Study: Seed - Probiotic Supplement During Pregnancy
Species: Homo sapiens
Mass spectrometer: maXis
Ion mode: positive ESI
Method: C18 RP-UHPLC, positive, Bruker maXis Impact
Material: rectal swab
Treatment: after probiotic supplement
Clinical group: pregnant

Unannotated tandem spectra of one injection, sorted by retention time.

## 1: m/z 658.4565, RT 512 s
97.0628  133
115.0733  999
311.1799  175
329.1932  142
369.2233  101
387.2337  283
388.2359  97
427.2713  107
445.2782  229
503.3185  205
561.3551  107
655.4390  391
655.9333  254
656.4406  229

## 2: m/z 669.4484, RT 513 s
169.0101  8
197.0052  11
261.1070  6
365.1351  12
387.2518  9
666.4327  15
666.5003  16
666.7383  14
667.0742  21
667.4213  34
667.5026  15
667.7446  7
667.8885  8
669.4468  999

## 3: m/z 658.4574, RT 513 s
115.0740  359
305.1543  100
311.1798  77
329.1979  78
387.2352  262
445.2768  208
503.3162  95
561.3552  97
632.4294  66
632.9276  66
655.4334  999
655.9315  755
656.4341  290
656.9382  109

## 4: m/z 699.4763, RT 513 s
349.1794  16
696.4591  19
696.5435  5
696.9457  6
697.4632  12
697.5094  9
697.9685  7
699.4762  999

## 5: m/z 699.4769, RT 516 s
698.4713  10
698.9728  7
699.4767  999

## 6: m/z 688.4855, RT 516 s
117.0888  999
175.1300  630
186.1213  217
233.1729  397
313.1965  284
331.2076  313
389.2501  854
447.2930  826
448.2948  253
505.3348  687
563.3746  571
621.4174  498
622.4229  233
679.4645  426

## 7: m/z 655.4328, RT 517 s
305.1567  18
337.1036  87
338.1064  105
339.1097  30
603.4016  13
632.4282  54
632.9346  51
633.4368  13
651.9261  8
652.4180  20
652.9343  11
653.4346  35
653.4932  11
655.4324  999

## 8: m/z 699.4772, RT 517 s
698.4688  14
698.9739  10
699.4778  999

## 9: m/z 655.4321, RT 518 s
337.1021  91
338.1085  100
339.1115  15
387.2290  6
504.3143  7
632.4297  63
632.9327  41
633.4254  13
633.9413  9
651.9161  6
652.4363  31
652.9257  9
653.4265  15
655.4329  999

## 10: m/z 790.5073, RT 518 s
89.0617  12
102.0650  10
337.1031  26
338.1033  9
365.1350  23
437.2340  10
746.4802  11
787.5283  22
787.5659  33
788.0128  10
788.5197  26
790.5078  999

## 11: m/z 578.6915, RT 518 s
150.0927  54
249.1441  66
337.1036  271
365.1301  73
375.2045  63
485.2599  55
575.4094  415
575.8732  61
576.3998  192
578.6917  999

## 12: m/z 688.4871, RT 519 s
117.0891  821
157.1202  265
175.1306  536
233.1734  268
313.1970  351
331.2081  393
389.2498  693
447.2933  999
448.2966  282
505.3345  710
506.3366  256
563.3762  601
621.4221  529
679.4622  421
